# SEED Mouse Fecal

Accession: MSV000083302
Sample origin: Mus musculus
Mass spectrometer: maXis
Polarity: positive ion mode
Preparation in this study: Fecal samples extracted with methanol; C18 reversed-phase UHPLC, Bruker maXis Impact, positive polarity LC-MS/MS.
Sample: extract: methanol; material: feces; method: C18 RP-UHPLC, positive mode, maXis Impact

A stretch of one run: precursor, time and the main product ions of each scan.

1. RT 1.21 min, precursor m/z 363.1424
86.0360;124
110.0730;47
111.0569;88
122.0575;54
123.0816;50
130.0673;77
142.0845;54
144.0781;49
146.0605;53
167.1057;63
176.0759;48
183.1115;55
188.0734;48
230.0773;48
232.1085;141
233.0973;79
260.1042;386
267.1357;47
278.1132;365
304.0929;999
305.0959;88
337.2052;52

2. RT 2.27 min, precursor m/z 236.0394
91.0530;55
103.0538;74
116.0471;109
120.0812;639
121.0840;50
134.0584;90
137.0955;45
144.0447;78
146.0597;104
162.0550;999
163.0591;88
164.0707;201
174.0215;50
188.0717;80
190.0183;47
191.9948;58
192.0323;67
200.0025;116
202.0190;192
208.0589;99
218.0121;95
232.0035;44

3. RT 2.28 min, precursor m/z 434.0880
162.0556;400
163.0586;41
208.0614;243
209.0620;34
230.0428;999
231.0457;51
246.0080;123
264.0190;132
282.0282;161
283.0341;32
300.0390;36

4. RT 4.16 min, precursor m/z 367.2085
93.0704;78
95.0515;113
109.1007;83
119.0864;106
123.0812;138
133.0993;76
134.0973;176
137.0602;97
145.0992;102
157.0648;85
159.1159;79
180.1043;159
181.0839;78
195.1199;80
203.1080;78
223.0919;105
225.1273;92
267.1177;86
331.1845;78
351.1004;105
365.1934;193
367.2096;999

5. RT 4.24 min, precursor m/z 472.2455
124.0765;44
168.0656;72
180.1025;999
181.1053;123
303.1705;123
347.1612;227
348.1646;51
351.1852;34

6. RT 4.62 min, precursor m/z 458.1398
84.0821;63
95.0863;45
110.0708;40
116.0711;62
123.0424;109
128.0743;45
145.1063;39
166.0911;39
181.0860;41
228.0488;999
229.0527;155
230.0504;48
256.0436;493
257.0489;83
274.0520;51
297.0722;62
315.0800;305
316.0853;73
333.1745;54
343.0776;45
389.2490;84
455.2275;40

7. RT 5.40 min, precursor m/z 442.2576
98.9851;253
117.0549;525
121.1039;43
123.0424;39
135.0799;35
135.1175;37
147.1160;39
155.0107;999
159.1163;34
173.0223;194
191.1812;30
197.0211;351
198.0248;39
209.1906;163
216.0642;44
237.1149;31
252.2343;66
270.2458;37
283.2285;155
301.2372;192
302.2424;44
363.1964;96

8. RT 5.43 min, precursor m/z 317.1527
120.0812;42
121.0887;51
124.0769;69
138.0927;83
162.0906;37
180.1025;999
181.1055;102
204.0343;205
205.0380;32
206.0489;269
207.0511;33
222.0448;148
224.0603;191
240.0555;145
242.0699;65
258.0641;41

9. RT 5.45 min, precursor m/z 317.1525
96.0818;38
120.0821;47
121.0901;72
124.0759;150
133.0993;32
138.0932;47
149.0952;32
178.0563;40
180.1026;999
181.1073;119
204.0334;285
205.0376;42
206.0498;193
222.0438;227
224.0595;87
240.0539;172
242.0714;62

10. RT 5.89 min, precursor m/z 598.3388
146.0605;261
147.0658;37
162.0555;999
162.1093;30
163.0583;114
190.0503;628
191.0557;64
192.0653;58
208.0605;986
209.0647;103
245.1534;59
355.2639;726
356.2682;225

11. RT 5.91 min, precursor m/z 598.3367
146.0611;46
162.0553;999
162.1126;32
163.0587;126
190.0501;488
191.0538;58
199.1489;31
208.0608;769
209.0650;80
245.1548;39
337.2543;30
355.2639;516
356.2667;157

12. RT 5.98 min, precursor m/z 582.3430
123.0414;80
123.0802;36
128.0491;49
146.0604;999
147.0648;140
162.0556;320
174.0559;523
175.0638;58
181.0854;45
190.0496;162
192.0653;412
193.0701;63
208.0619;115
209.0787;64
211.0958;35
267.1194;44
281.1335;56
335.2198;40
337.2541;36
355.2625;88
357.2777;60
579.3454;50

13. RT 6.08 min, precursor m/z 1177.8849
339.2693;64
357.2798;999
358.2830;258
359.2867;33
373.2745;30
375.2903;162
376.2938;42
785.5919;96
786.5961;53

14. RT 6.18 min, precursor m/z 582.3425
128.0506;38
146.0603;999
147.0635;103
174.0553;601
175.0580;95
192.0659;709
193.0689;89
245.1549;48
355.2639;596
356.2665;164

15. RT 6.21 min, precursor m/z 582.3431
128.0502;34
146.0605;999
147.0638;112
174.0554;630
175.0584;69
192.0660;704
193.0691;94
199.1487;32
245.1537;50
355.2635;635
356.2675;195

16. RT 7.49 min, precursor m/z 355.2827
95.0845;54
97.0670;61
101.0561;86
109.1013;91
121.1012;69
123.0810;60
123.1167;80
133.0996;66
163.0777;61
181.0164;71
209.0754;139
223.0946;72
353.1733;95
355.2805;999

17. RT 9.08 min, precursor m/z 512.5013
121.0633;88
123.0416;296
123.0796;81
137.0571;106
163.0727;69
179.0681;65
181.0806;108
193.0841;80
195.0991;82
197.0771;72
209.0783;104
223.0923;80
228.2318;71
237.1046;89
256.2626;886
257.2650;209
267.1181;81
274.2753;102
283.2624;999
284.2634;169
311.2907;150
512.5001;812

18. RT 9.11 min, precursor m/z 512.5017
95.0848;80
97.0647;79
123.0415;142
137.0557;107
181.0830;72
193.0829;94
195.0963;100
197.0764;122
209.0785;90
221.1125;72
223.0948;73
228.2308;148
235.1292;97
237.1097;119
251.1239;117
256.2618;999
257.2660;194
267.1173;119
283.2615;832
284.2677;152
311.2924;82
512.4997;814

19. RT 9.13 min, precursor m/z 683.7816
99.0791;42
117.0893;35
123.0427;96
133.0854;42
137.0566;42
179.0681;31
181.0836;60
193.0820;40
195.0997;67
197.0774;65
209.0776;74
237.1075;59
251.1221;50
253.1026;34
255.1218;33
267.1200;49
295.1548;44
325.1583;36
329.1519;35
381.1872;34
681.4169;33
683.7776;999

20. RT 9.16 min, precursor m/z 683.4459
123.0418;110
133.0865;48
137.0559;151
179.0639;61
181.0838;93
183.0621;52
193.0818;60
195.1002;58
197.0779;116
209.0809;76
211.0925;60
223.0942;47
251.0862;52
251.1246;80
253.0996;57
255.1178;85
279.1547;61
325.1622;50
329.1566;83
367.1731;59
385.1783;54
683.4423;999

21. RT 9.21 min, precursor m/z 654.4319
121.0613;45
123.0411;139
123.1166;48
137.0568;104
175.1300;48
179.0659;68
181.0826;98
193.0810;49
195.1002;65
197.0771;101
209.0752;49
221.1124;57
237.1083;50
239.1214;53
255.1216;65
267.1199;58
295.1504;71
311.1436;78
313.1582;52
329.1534;86
339.1357;44
654.4264;999

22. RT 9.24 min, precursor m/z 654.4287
117.0909;44
123.0411;111
137.0570;69
165.0518;53
179.0647;39
181.0822;78
193.0831;49
197.0762;76
209.0768;54
221.1115;41
223.0914;54
237.1082;88
255.1196;59
271.1179;49
293.1330;51
295.1525;52
329.1540;73
341.1565;68
349.1901;73
367.1693;45
447.2825;40
654.4261;999

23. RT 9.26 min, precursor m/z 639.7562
117.0902;53
123.0410;99
123.0802;51
163.0731;48
181.0835;67
193.0815;60
195.0973;63
209.0780;71
237.1067;62
251.1219;36
255.1179;39
267.1176;33
291.1525;34
295.1497;44
323.1405;39
325.1575;33
329.1540;50
369.1880;35
381.1839;37
389.2416;35
447.2876;42
639.7502;999

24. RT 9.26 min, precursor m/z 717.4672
115.0742;32
117.0900;49
123.0403;64
133.0855;47
137.0561;50
181.0827;33
193.0834;33
195.1011;33
197.0770;37
209.0771;52
211.0899;33
237.1079;32
251.1229;40
255.1175;59
267.1194;49
271.1131;32
329.1520;51
369.1873;33
403.1887;33
415.1890;34
715.5466;34
717.4643;999

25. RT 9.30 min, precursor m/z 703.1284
99.0792;30
117.0893;32
123.0421;50
133.0870;35
137.0577;60
177.0874;29
181.0811;37
197.0772;69
209.0766;30
237.1092;48
251.1234;28
255.1165;40
267.1178;31
295.1537;27
325.1593;31
329.1530;43
341.1540;45
343.1678;30
385.1840;37
699.7122;48
701.5227;38
703.1229;999

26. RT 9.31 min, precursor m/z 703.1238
115.0743;37
123.0407;79
133.0845;52
137.0566;54
181.0822;52
193.0814;36
195.0983;38
197.0774;61
209.0758;31
237.1082;32
251.1253;35
255.1168;32
311.1451;32
329.1542;55
341.1469;30
385.1794;36
403.1868;35
699.5523;31
700.2157;42
701.3619;34
701.5297;52
703.1222;999

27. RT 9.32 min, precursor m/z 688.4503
99.0796;42
115.0749;44
117.0900;33
123.0412;80
137.0567;56
157.1206;41
181.0825;56
183.0621;32
193.0807;43
195.0993;45
197.0767;77
209.0764;41
223.0940;39
251.1223;42
255.1183;48
267.1201;36
323.1434;32
329.1543;72
385.1814;42
387.1905;36
685.5218;41
688.4463;999

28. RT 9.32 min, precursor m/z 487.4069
107.0844;20
109.0979;20
121.0610;25
123.0415;76
123.0794;26
137.0546;30
139.0754;22
155.0686;22
179.0683;22
181.0823;46
183.0621;20
195.0962;38
197.0767;46
209.0770;57
223.0954;26
235.1287;27
239.0877;20
255.1175;42
279.1178;22
283.1093;37
485.3916;111
487.4070;999

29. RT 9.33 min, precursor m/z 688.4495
115.0751;57
117.0897;35
123.0406;121
133.0839;33
137.0559;74
165.0887;33
179.0658;31
181.0811;59
183.0611;33
193.0823;32
195.0967;38
197.0770;62
209.0767;62
235.1281;39
237.1085;62
255.1169;49
295.1460;32
329.1535;76
367.1714;31
385.1776;41
685.4883;39
688.4476;999

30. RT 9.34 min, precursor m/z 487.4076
97.0623;33
121.0610;42
123.0404;116
123.0801;29
123.1151;34
137.0544;58
165.0516;41
181.0815;75
195.0974;46
197.0757;105
209.0775;62
223.0926;57
237.1049;51
239.1202;39
255.1159;56
267.1164;36
295.1507;42
353.1915;29
431.3431;36
485.2607;33
485.3915;169
487.4073;999

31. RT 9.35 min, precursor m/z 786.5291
99.0788;13
117.0909;15
123.0411;28
137.0569;17
175.1319;19
197.0768;29
209.0768;13
211.0924;13
223.0925;13
237.1081;14
255.1173;15
389.2473;17
403.1922;12
447.2889;22
505.3323;18
506.3331;16
563.3682;19
783.5251;42
783.8613;79
784.1989;37
784.5270;22
786.5295;999

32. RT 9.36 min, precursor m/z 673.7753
117.0891;59
123.0398;107
123.0786;40
137.0552;53
179.0669;37
179.1021;39
181.0805;84
193.0824;47
195.0973;57
197.0760;75
209.0763;52
237.1059;62
253.1022;55
255.1177;68
271.1106;39
329.1543;60
341.1520;39
369.1837;43
671.5012;50
671.9179;66
672.1752;89
673.7691;999

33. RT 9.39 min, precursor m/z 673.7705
99.0798;33
117.0885;64
123.0400;79
133.0845;37
137.0548;54
175.1290;41
181.0798;82
195.0952;56
197.0732;59
209.0745;35
237.1060;33
255.1165;55
295.1464;31
329.1504;80
369.1794;50
389.2513;30
447.2747;38
505.3141;39
671.5090;46
671.9260;31
672.1547;34
673.7659;999

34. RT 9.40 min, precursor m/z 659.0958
117.0896;63
121.0605;30
123.0392;96
123.0783;38
137.0560;52
157.1197;32
175.1318;48
177.0861;30
181.0797;72
193.0799;40
197.0739;51
209.0744;56
211.0902;34
237.1044;47
255.1174;47
267.1145;44
311.1403;29
329.1510;72
341.1496;54
369.1826;31
657.4951;55
659.0908;999

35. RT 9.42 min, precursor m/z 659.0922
115.0720;31
117.0881;30
123.0399;78
137.0549;41
175.1290;38
181.0809;45
183.0587;27
195.0954;40
197.0754;76
209.0741;82
211.0900;25
237.1040;25
251.1228;35
255.1139;47
271.1057;30
313.1593;29
329.1510;70
341.1487;31
447.2831;32
563.3632;25
657.4869;46
659.0873;999

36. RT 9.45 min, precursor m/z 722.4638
115.0745;27
117.0885;25
123.0393;41
133.0829;33
137.0546;29
175.1297;35
181.0805;20
183.0607;27
195.0963;20
197.0772;23
209.0736;23
211.0900;20
237.1026;31
255.1157;26
271.1088;19
295.1493;19
329.1479;29
345.1440;18
719.4429;19
719.7006;20
719.9413;28
722.4606;999

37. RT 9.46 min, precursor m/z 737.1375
109.0987;19
117.0881;27
123.0393;76
133.0829;23
137.0537;43
179.1013;29
181.0799;25
193.0801;22
195.0934;24
197.0780;36
207.0955;19
209.0752;34
211.0892;33
237.1074;38
251.1227;25
255.1136;36
267.1143;29
329.1516;28
341.1513;22
415.1824;19
735.5176;28
737.1366;999

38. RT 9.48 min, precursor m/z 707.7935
89.0589;17
115.0728;26
117.0904;25
123.0397;39
123.0790;20
133.0852;15
137.0554;34
175.1308;17
179.1019;16
181.0803;25
193.0817;22
195.0963;22
197.0765;43
209.0747;27
211.0896;21
237.1061;43
255.1192;30
271.1102;20
329.1495;30
403.1937;23
705.3624;20
707.7880;999

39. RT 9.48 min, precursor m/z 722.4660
89.0591;28
99.0788;28
117.0903;25
123.0402;54
133.0842;21
137.0565;44
181.0806;38
193.0828;25
195.0975;25
197.0742;48
209.0751;31
211.0907;29
223.0882;33
237.1073;33
253.0988;28
255.1169;40
271.1089;22
329.1483;37
401.1751;25
403.1884;28
707.4526;23
722.4640;999

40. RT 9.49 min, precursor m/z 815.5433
117.0904;18
123.0396;11
137.0552;9
157.1213;10
175.1294;23
181.0806;9
186.1196;8
197.0739;9
209.0736;9
233.1721;10
237.1056;7
313.1961;7
389.2453;15
447.2852;15
505.3252;19
563.3654;18
564.3712;8
621.4070;15
679.4441;11
737.4822;12
795.5364;7
815.5417;999

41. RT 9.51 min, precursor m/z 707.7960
99.0793;24
117.0901;34
123.0411;54
123.0797;26
137.0543;41
175.1313;28
181.0814;42
193.0815;30
195.0986;23
197.0745;38
209.0768;20
223.0931;24
233.1679;20
251.1240;25
255.1145;42
309.1673;22
329.1529;28
369.1889;22
387.1955;24
403.1910;31
705.3704;22
707.7933;999

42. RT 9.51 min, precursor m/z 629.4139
123.0407;78
123.0812;41
137.0564;147
179.0652;45
181.0819;73
183.0616;55
195.0977;42
197.0764;63
209.0748;52
211.0923;42
223.0916;44
255.1178;55
267.1170;38
295.1479;51
311.1449;45
323.1425;52
325.1589;42
329.1546;109
447.2876;39
627.4916;45
627.8959;48
629.4097;999

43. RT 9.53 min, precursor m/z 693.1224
115.0751;31
117.0889;31
123.0410;53
123.0794;19
133.0844;28
137.0582;28
175.1312;39
177.1138;16
181.0826;22
195.0959;30
197.0766;33
209.0768;29
233.1763;24
237.1085;25
255.1179;20
329.1581;38
369.1871;16
385.1829;25
389.2458;18
393.2073;19
691.3538;19
693.1202;999

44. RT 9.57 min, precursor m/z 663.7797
115.0754;29
117.0899;52
123.0412;72
137.0565;29
153.0528;27
175.1332;42
181.0815;47
193.0840;42
195.0972;39
197.0774;63
207.0990;26
211.0930;33
235.1282;31
237.1092;28
255.1186;59
271.1137;31
309.1620;29
329.1525;65
341.1570;27
363.1747;26
661.5265;46
663.7706;999

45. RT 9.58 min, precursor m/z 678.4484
99.0800;27
117.0907;42
123.0400;55
133.0872;19
137.0563;35
175.1319;22
181.0822;35
195.0973;20
197.0748;30
209.0772;22
211.0932;22
237.1085;24
255.1189;24
329.1531;39
505.3303;19
563.3786;19
675.4299;47
675.5232;22
675.6734;32
675.9287;20
676.4385;20
678.4460;999

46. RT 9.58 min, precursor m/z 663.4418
99.0803;19
115.0763;24
117.0906;21
123.0417;56
123.0799;23
133.0858;22
137.0555;47
139.0735;20
175.1311;20
181.0824;31
197.0776;41
209.0763;29
211.0923;30
221.1121;21
233.1744;22
329.1548;20
343.1669;20
389.2487;30
505.3335;25
660.5240;23
661.4995;29
663.4362;999

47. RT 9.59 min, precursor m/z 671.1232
117.0900;502
123.0407;999
137.0570;608
175.1313;507
179.0659;433
181.0817;550
183.0610;333
193.0835;401
195.0960;524
197.0785;552
209.0768;425
223.0931;335
237.1087;339
253.1032;393
313.1621;353
329.1539;671
341.1529;350
363.1949;343
425.2640;347
447.2863;471
505.3318;358
621.4205;330

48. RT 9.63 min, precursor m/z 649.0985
117.0909;32
123.0406;35
137.0561;33
138.0643;20
175.1325;19
181.0822;42
193.0823;21
195.1011;26
197.0771;41
237.1076;26
255.1175;39
329.1550;40
341.1530;23
389.2484;22
447.2837;25
505.3310;21
563.3682;19
621.4139;25
646.5370;22
647.4493;19
647.5023;21
649.0956;999

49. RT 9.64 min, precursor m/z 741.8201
117.0900;18
123.0411;44
133.0855;28
137.0569;32
138.0625;18
181.0828;43
195.1008;18
197.0762;28
209.0764;25
211.0943;19
237.1080;19
253.1035;20
255.1194;22
267.1194;21
271.1178;19
329.1554;25
369.1883;22
381.1877;18
385.1782;18
403.1952;20
739.3715;20
741.8192;999

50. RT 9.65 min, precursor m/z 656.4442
117.0913;421
123.0407;999
137.0560;661
175.1334;341
181.0833;643
193.0835;503
195.0987;347
197.0760;672
209.0773;462
223.0939;409
237.1081;360
255.1204;500
295.1494;474
311.1435;375
313.1636;620
329.1549;530
385.1790;347
389.2498;412
447.2912;364
653.4168;523
653.6658;552
653.9147;456

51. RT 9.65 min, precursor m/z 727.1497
115.0746;22
117.0902;18
123.0415;35
133.0867;23
175.1330;18
181.0829;28
193.0822;19
195.0956;18
197.0768;19
211.0927;19
221.1147;18
233.1733;18
237.1081;21
255.1178;21
295.1496;17
329.1551;21
723.4658;18
724.9828;16
725.2256;47
725.3762;16
725.4804;55
727.1434;999

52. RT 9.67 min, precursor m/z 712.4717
87.0438;17
99.0805;17
115.0748;21
117.0908;21
123.0406;36
133.0853;28
137.0573;32
157.1225;15
175.1319;19
181.0816;24
193.0824;20
197.0789;38
209.0763;28
211.0922;16
237.1080;16
251.1248;21
253.1048;15
255.1187;21
267.1201;16
271.1132;17
329.1544;23
712.4691;999

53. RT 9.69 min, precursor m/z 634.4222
123.0413;47
137.0568;27
181.0827;34
183.0632;20
197.0771;35
209.0777;31
211.0929;19
223.0935;19
255.1173;24
323.1445;19
329.1541;51
389.2470;20
447.2876;22
505.3288;25
563.3718;24
621.4141;26
631.4028;29
631.5204;29
631.6530;36
631.9023;26
632.4095;17
634.4202;999

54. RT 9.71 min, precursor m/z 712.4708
115.0762;16
117.0903;27
123.0411;41
133.0847;13
137.0570;22
179.1037;17
181.0842;19
195.0977;19
197.0765;17
209.0786;21
211.0948;14
223.0941;18
237.1085;14
255.1196;33
267.1194;18
329.1537;16
351.1757;13
387.1994;14
407.2283;13
425.2508;13
621.4103;13
712.4689;999

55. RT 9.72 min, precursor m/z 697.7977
115.0753;20
117.0907;26
123.0413;44
133.0854;15
137.0566;24
157.1219;14
181.0836;20
183.0609;17
195.0993;18
197.0753;15
209.0777;19
237.1098;19
253.1007;15
255.1173;19
267.1202;16
271.1170;16
295.1500;13
309.1661;13
329.1543;14
381.1843;14
695.3513;14
697.7938;999

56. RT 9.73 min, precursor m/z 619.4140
123.0411;69
125.9905;42
287.9449;36
289.9406;51
291.9376;38
309.9495;35
329.1570;41
331.9518;89
351.9591;73
353.9550;44
393.9684;207
395.9652;48
413.9761;105
415.9713;127
455.9843;145
457.9836;51
475.9918;188
477.9864;381
540.0037;999
541.0038;76
558.0138;304
619.4123;927

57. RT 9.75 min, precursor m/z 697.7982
99.0802;15
115.0765;13
117.0907;20
123.0412;45
137.0574;26
175.1323;17
181.0834;17
195.1008;23
197.0782;17
237.1101;16
251.1259;14
253.1059;12
255.1210;18
271.1148;12
295.1501;13
329.1547;13
341.1537;15
369.1859;14
512.3207;12
621.4103;14
695.3562;13
697.7955;999

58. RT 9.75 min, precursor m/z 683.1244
115.0756;18
117.0916;27
123.0427;44
137.0572;37
157.1234;18
175.1334;25
181.0823;21
193.0823;17
195.0987;28
197.0777;29
209.0782;17
211.0929;28
223.0946;18
237.1102;19
255.1184;20
329.1559;15
341.1565;15
447.2929;17
679.4480;26
679.6861;18
679.9374;15
683.1196;999

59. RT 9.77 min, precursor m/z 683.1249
99.0815;14
115.0753;14
117.0922;24
123.0422;27
137.0589;12
157.1208;11
175.1338;16
181.0841;17
195.0989;16
197.0784;22
209.0799;14
211.0945;17
221.1148;12
237.1110;16
251.1252;14
255.1194;19
381.1885;12
438.2840;11
447.2887;15
679.4465;20
681.3511;12
683.1216;999

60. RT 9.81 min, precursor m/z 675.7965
117.0924;682
123.0422;874
133.0867;463
137.0577;573
175.1345;595
181.0839;756
193.0835;439
195.1016;436
197.0796;807
209.0777;433
255.1209;758
329.1589;999
341.1567;527
369.1860;500
389.2510;554
403.2466;456
409.2698;443
432.2691;523
447.2937;721
461.2866;586
490.3119;700
673.5320;684
